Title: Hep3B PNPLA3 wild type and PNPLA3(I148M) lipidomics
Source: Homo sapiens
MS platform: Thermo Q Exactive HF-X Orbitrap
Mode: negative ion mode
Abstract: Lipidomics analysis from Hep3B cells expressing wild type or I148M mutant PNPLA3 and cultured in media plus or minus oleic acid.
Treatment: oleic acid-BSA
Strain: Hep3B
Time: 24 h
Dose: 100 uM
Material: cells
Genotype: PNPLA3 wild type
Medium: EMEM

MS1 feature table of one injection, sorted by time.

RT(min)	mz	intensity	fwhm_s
12.06	203.0597	7.6e4	18
12.06	329.2332	5.3e4	18
12.06	748.6202	5.3e4	4
12.06	1498.0808	5.3e4	7
12.08	836.5827	1.9e5	22
12.08	736.5504	1.6e5	18
12.08	760.5504	1.5e5	21
12.08	626.5366	6.9e4	5
12.08	812.5828	6.0e4	5
12.09	848.5440	1.2e5	12
12.09	578.4353	1.2e5	6
12.09	221.1545	8.1e4	7
12.09	782.4960	7.4e4	11
12.09	727.6004	5.6e4	11
12.11	668.5474	3.9e5	9
12.11	757.6468	3.6e5	10
12.11	582.7708	1.8e5	7
12.11	586.6281	1.7e5	5
12.11	1275.7947	1.5e5	7
12.11	467.4468	1.4e5	47
12.11	846.5277	1.3e5	9
12.11	1120.0220	1.2e5	6
12.11	1290.0335	8.2e4	4
12.11	645.6903	7.3e4	9
12.11	655.3614	6.6e4	6
12.11	1525.1040	6.2e4	6
12.11	454.4348	5.9e4	32
12.11	753.5685	5.9e4	8
12.11	915.5874	5.8e4	5
12.12	861.5504	4.2e5	7
12.12	696.4886	2.3e5	8
12.12	608.5061	1.3e5	7
12.12	481.4626	1.2e5	21
12.12	743.5950	1.1e5	45
12.12	952.5504	8.7e4	16
12.12	740.5635	7.2e4	11
12.12	509.4939	6.7e4	33
12.12	650.1835	6.6e4	5
12.12	207.0883	6.5e4	26
12.12	312.1719	5.2e4	26
12.12	297.2434	4.4e4	23
12.14	934.6473	2.1e5	7
12.14	582.2411	1.3e5	7
12.14	888.4976	1.0e5	9
12.14	882.4814	8.6e4	7
12.14	738.5859	8.2e4	7
12.14	621.5210	7.9e4	8
12.14	233.9302	6.3e4	16
12.14	227.0922	5.0e4	9
12.15	735.5199	2.1e5	8
12.15	1122.7155	1.8e5	8
12.15	425.4001	1.7e5	39
12.15	439.4157	1.6e5	61
12.15	1276.7980	9.4e4	4
12.15	871.5512	5.9e4	14
12.15	829.5339	5.7e4	11
12.15	242.9945	4.8e4	12
12.17	570.5103	1.7e5	6
12.18	762.6002	2.0e5	33
12.18	638.4978	1.3e5	5
12.18	737.6780	8.1e4	9
12.18	664.5145	4.9e4	6
12.18	850.4998	4.7e4	7
12.19	795.5866	7.1e4	18
12.19	1032.4720	6.6e4	6
12.19	596.5260	5.5e4	5
12.21	794.6325	3.7e5	30
12.21	777.6336	2.3e5	57
12.21	902.5147	1.8e5	12
12.21	763.6025	1.6e5	29
12.21	880.5326	1.5e5	9
12.21	967.5530	6.2e4	5
12.21	685.5684	4.7e4	4
12.21	868.5975	4.3e4	11
12.22	407.1686	9.1e4	11
12.22	970.5016	8.6e4	11
12.22	964.4850	6.9e4	8
12.22	684.5581	5.1e4	6
12.22	617.5825	4.8e4	4
12.24	886.5557	5.0e4	14
12.24	774.6387	4.7e4	6
12.25	769.5740	1.0e5	15
12.25	661.4815	6.6e4	11
12.25	739.5122	4.5e4	12
12.25	316.9477	4.4e4	12
12.25	581.1384	4.2e4	7
12.27	795.6358	1.1e5	25
12.27	271.0159	1.0e5	12
12.27	903.5181	9.0e4	21
12.27	241.9960	7.4e4	17
12.27	310.9310	6.7e4	15
12.27	877.6445	5.5e4	8
12.27	384.9353	5.1e4	9
12.27	1410.8493	5.0e4	5
12.28	827.5811	3.7e5	12
12.28	226.9781	2.7e5	12
12.28	825.6343	2.6e5	13
12.28	212.9788	2.5e5	62
12.28	242.9433	2.0e5	32
12.28	453.4314	1.5e5	59
12.28	329.0325	1.2e5	13
12.28	764.6043	6.6e4	16
12.28	910.5784	4.4e4	11
12.30	300.0964	1.1e5	13
12.30	1233.7839	7.7e4	7
12.30	1249.7785	5.5e4	6
12.31	799.5500	3.5e5	7
12.31	299.9190	1.5e5	13
12.31	960.6638	7.5e4	6
12.31	770.5753	7.0e4	14
12.31	264.9344	5.3e4	11
12.31	864.5736	4.7e4	7
12.33	698.5138	7.3e4	24
12.33	226.9655	7.0e4	17
12.33	690.5077	6.0e4	9
12.33	283.1914	4.3e4	13
12.34	359.0710	4.3e4	13
12.36	812.5819	3.3e5	10
12.36	482.4661	4.6e4	13
12.36	755.4844	4.3e4	6
12.37	905.5583	1.2e5	4
12.37	737.6785	8.4e4	6
12.37	979.5618	6.3e4	4
12.39	762.5667	3.7e5	6
12.39	911.5726	2.2e5	5
12.39	946.5806	1.7e5	3
12.39	948.5923	1.5e5	4
12.39	563.5238	1.0e5	5
12.39	214.3896	9.6e4	6
12.39	724.5299	8.6e4	7
12.40	801.6139	4.0e5	5
12.40	717.5280	2.1e5	4
12.40	769.5443	1.0e5	6
12.42	908.5196	2.7e5	4
12.43	784.9289	2.8e5	6
12.43	1606.1241	2.3e5	4
12.45	772.2710	3.3e5	5
12.45	802.6166	2.0e5	6
12.50	918.5549	3.1e5	16
12.50	822.5652	3.1e5	20
12.52	806.4943	4.1e5	11
12.52	201.4000	4.1e5	14
12.52	744.5214	2.8e5	11
12.56	935.5385	4.2e5	9
12.58	302.8303	3.2e5	37
12.59	886.6107	3.3e5	5
12.59	858.5270	3.3e5	5
12.60	804.3910	3.2e5	3
12.62	207.8987	2.5e5	16
12.62	207.9039	2.3e5	12
12.63	804.7143	4.1e5	5
12.65	824.6501	3.7e5	10
12.66	937.6107	3.9e5	8
12.66	831.1508	3.7e5	13
12.66	914.5529	3.2e5	5
12.68	207.6535	3.9e5	13
12.68	847.5838	3.5e5	13
12.68	838.6280	3.2e5	15
12.68	831.1686	3.0e5	10
12.69	439.4152	1.8e5	7
12.71	1684.1745	3.0e5	10
12.71	832.0180	2.9e5	11
12.71	582.5293	1.4e5	4
12.72	748.5281	3.9e5	10
12.72	882.6108	3.6e5	16
12.72	944.5731	2.5e5	6
12.72	888.5756	2.4e5	8
12.73	716.8695	3.2e5	6
12.73	838.6688	2.0e5	5
12.75	716.1683	2.9e5	7
12.75	1649.1560	2.7e5	6
12.76	717.5658	2.4e5	5
12.78	710.9683	2.2e5	7
12.78	722.1465	2.0e5	8
12.79	760.5142	2.2e5	16
12.79	1570.1027	2.1e5	8
12.81	281.2490	2.9e5	10
12.81	860.5930	2.7e5	3
12.81	1596.1199	2.1e5	6
12.82	854.5446	2.0e5	10
12.84	748.5106	2.9e5	7
12.84	736.6401	2.8e5	3
12.84	453.4316	2.0e5	16
12.85	737.6726	3.5e5	6
12.85	749.4853	3.1e5	7
12.88	856.5281	3.4e5	9
12.88	701.5833	2.3e5	14
12.91	860.5421	4.3e5	5
12.91	1532.0714	2.6e5	7
12.92	816.5701	2.7e5	25
12.94	781.5632	2.1e5	16
12.95	881.5281	3.2e5	9
12.95	1484.0684	2.5e5	10
12.97	302.8268	2.0e5	10
12.97	701.5135	1.4e5	5
12.98	850.5007	3.8e5	10
12.98	772.8014	3.3e5	4
12.98	1576.1328	3.1e5	8
12.98	303.2327	2.1e5	7
12.98	829.5368	1.6e5	7
12.99	773.7746	4.2e5	5
12.99	761.3853	3.7e5	6
12.99	1075.8863	1.8e5	8
12.99	731.6208	1.8e5	11
13.01	902.5164	3.8e5	10
13.01	709.6468	3.2e5	35
13.01	473.2820	1.8e5	12
13.02	1579.1504	2.2e5	6
13.02	766.6925	2.2e5	7
13.02	550.5196	1.4e5	3
13.02	1543.0957	1.3e5	8
13.04	664.5142	2.0e5	6
13.05	784.5109	2.7e5	4
13.05	786.5285	1.2e5	29
13.05	1574.1352	9.2e4	9
13.07	826.5611	2.8e5	12
13.07	830.5002	1.6e5	19
13.07	866.5826	1.0e5	9
13.07	776.5946	9.6e4	8
13.08	1327.8112	2.1e5	7
13.08	843.5389	1.8e5	9
13.08	704.5231	1.6e5	10
13.08	578.5155	1.0e5	5
13.09	859.6181	1.4e5	11
13.09	1616.1836	1.2e5	16
13.09	785.5141	9.3e4	10
13.09	846.5480	7.6e4	24
13.09	440.4191	7.5e4	53
13.09	207.6531	5.8e4	18
13.11	1590.1672	1.6e5	16
13.12	828.5750	2.0e5	32
13.12	830.6851	1.6e5	18
13.12	804.6643	1.3e5	14
13.12	705.5265	9.9e4	6
13.12	280.9830	6.5e4	77
13.12	820.5633	6.2e4	20
13.12	748.6170	4.4e4	36
13.14	940.5509	1.6e5	30
13.14	764.5255	1.0e5	11
13.14	852.5756	1.0e5	17
13.14	802.6147	8.9e4	11
13.14	817.5750	8.4e4	7
13.14	297.1529	8.3e4	81
13.14	823.6574	7.4e4	17
13.15	874.5704	1.4e5	26
13.15	847.5840	1.1e5	10
13.15	830.6645	1.0e5	17
13.15	1596.1189	8.4e4	10
13.15	904.5275	7.7e4	11
13.15	1575.1378	5.5e4	9
13.15	297.2434	5.2e4	38
13.17	934.5348	1.2e5	25
13.17	1028.5372	7.4e4	20
13.17	1618.1909	6.0e4	17
13.17	914.5528	5.9e4	17
13.17	329.2329	4.4e4	6
13.18	425.4001	1.2e5	41
13.18	838.5980	8.8e4	10
13.18	715.6128	7.6e4	18
13.18	312.1720	6.1e4	72
13.18	426.4036	5.4e4	12
13.18	804.9995	5.3e4	3
13.18	765.5273	5.2e4	13
13.20	863.5666	2.8e5	7
13.20	1502.1173	1.9e5	10
13.20	760.5148	1.5e5	34
13.20	1530.1383	9.7e4	13
13.20	858.5286	6.8e4	5
13.20	1008.4731	5.4e4	9
13.20	748.5108	5.2e4	5
13.20	1017.8365	5.2e4	7
13.21	878.5137	3.3e5	10
13.21	1379.8419	2.8e5	8
13.21	872.4976	2.7e5	10
13.21	1486.0829	1.8e5	6
13.21	900.5852	1.5e5	24
13.21	826.5009	1.3e5	4
13.21	742.1819	1.1e5	8
13.21	941.5550	9.0e4	35
13.21	751.5454	6.7e4	7
13.21	1516.1281	5.2e4	4
13.22	1597.1191	8.0e4	10
13.22	743.1707	6.1e4	6
13.22	825.6347	6.1e4	17
13.22	924.5095	5.9e4	5
13.22	216.8792	4.9e4	14
13.22	496.4813	4.4e4	11
13.24	838.5599	2.6e5	12
13.24	1192.7568	2.5e5	7
13.24	742.4773	1.5e5	6
13.24	946.5013	1.3e5	8
13.24	1097.8605	1.3e5	18
13.24	736.6784	1.1e5	7
13.24	940.4866	1.1e5	8
13.24	748.4725	9.3e4	9
13.24	761.5171	7.7e4	26
13.24	737.6704	5.6e4	6
13.24	888.5402	5.5e4	18
13.24	650.5165	5.1e4	21
13.24	853.5788	4.5e4	30
13.25	801.5722	3.7e5	9
13.25	853.6441	2.3e5	18
13.25	961.5524	1.0e5	18
13.25	944.5731	8.0e4	19
13.25	1096.5238	4.6e4	12
13.27	915.5982	3.8e5	8
13.27	966.5665	2.0e5	27
13.27	869.5622	5.4e4	7
13.27	776.5997	4.8e4	13
13.27	848.5881	4.3e4	11
13.28	840.5744	1.5e5	14
13.28	811.5791	9.3e4	16
13.28	850.5595	4.6e4	20
13.30	901.5862	7.2e4	12
13.30	1676.1756	5.9e4	4
13.30	220.8771	5.5e4	20
13.30	232.9311	4.9e4	17
13.30	727.6009	4.5e4	38
13.31	762.5998	2.2e5	19
13.31	842.5905	9.8e4	18
13.31	1019.5391	7.4e4	4
13.31	686.5733	4.2e4	5
13.33	622.5416	1.4e5	5
13.33	1025.5570	1.3e5	5
13.33	873.6696	1.3e5	9
13.33	803.6278	1.0e5	13
13.33	967.5696	1.0e5	23
13.33	800.5598	9.9e4	8
13.33	690.5300	9.6e4	5
13.33	1034.5535	7.8e4	26
13.33	859.5832	7.3e4	6
13.33	822.5279	6.5e4	9
13.33	629.4435	5.4e4	9
13.34	829.5960	1.9e5	12
13.34	407.1690	7.6e4	13
13.34	311.2228	4.6e4	28
13.36	862.5976	1.7e5	13
13.36	777.6366	1.2e5	7
13.36	1345.7967	8.3e4	6
13.36	1269.7504	4.9e4	6
13.36	645.4495	4.8e4	15
13.37	877.5821	1.1e5	15
13.37	842.5331	1.0e5	7
13.37	843.5931	7.3e4	20
13.39	827.5919	6.5e4	7
13.40	1218.7326	5.0e4	5
13.42	1353.8250	2.7e5	7
13.42	925.5986	9.6e4	47
13.42	863.6015	7.7e4	13
13.42	1008.5389	5.7e4	25
13.42	848.5434	5.4e4	17
13.45	1454.8742	7.3e4	6
13.45	1166.7452	4.2e4	6
13.46	1030.7045	1.5e5	7
13.48	655.4964	1.4e5	8
13.48	904.6206	1.2e5	9
13.48	611.4894	1.1e5	6
13.48	723.4859	8.0e4	8
13.48	743.6022	4.2e4	10
13.49	992.5818	4.7e4	29
13.51	704.5234	1.7e5	8
13.51	674.5135	8.1e4	9
13.51	1192.7140	7.6e4	6
13.51	1078.7252	6.1e4	7
13.51	786.6110	5.7e4	9
13.54	1066.6722	1.6e5	6
13.55	439.4156	2.0e5	85
13.55	1251.7939	2.0e5	5
13.55	824.5422	1.9e5	13
13.55	862.5577	1.4e5	8
13.55	892.5314	5.0e4	15
13.57	915.5976	3.9e5	6
13.57	610.5413	1.7e5	6
13.57	687.5214	1.3e5	6
13.57	482.3358	5.4e4	29
13.57	678.5294	4.3e4	7
13.58	762.5661	3.5e5	22
13.58	568.5315	1.5e5	6
13.58	941.6130	8.2e4	5
13.58	702.5879	6.4e4	15
13.58	397.3687	6.2e4	60
13.58	922.5126	4.6e4	7
13.60	860.5443	1.8e5	5
13.60	874.6091	1.6e5	7
13.60	1040.5046	7.0e4	8
13.60	682.5160	6.9e4	13
13.60	768.9604	6.8e4	7
13.60	598.5414	4.9e4	9
13.60	744.5951	4.2e4	44
13.60	356.1440	4.2e4	28
13.61	798.5273	3.5e5	10
13.61	898.5147	2.2e5	7
13.61	912.5960	1.5e5	20
13.61	966.5015	1.0e5	8
13.61	774.7997	7.1e4	6
13.61	1244.7493	7.0e4	9
13.61	1528.1303	6.4e4	7
13.61	831.5580	5.4e4	5
13.61	762.3807	5.0e4	8
13.61	827.5651	4.9e4	20
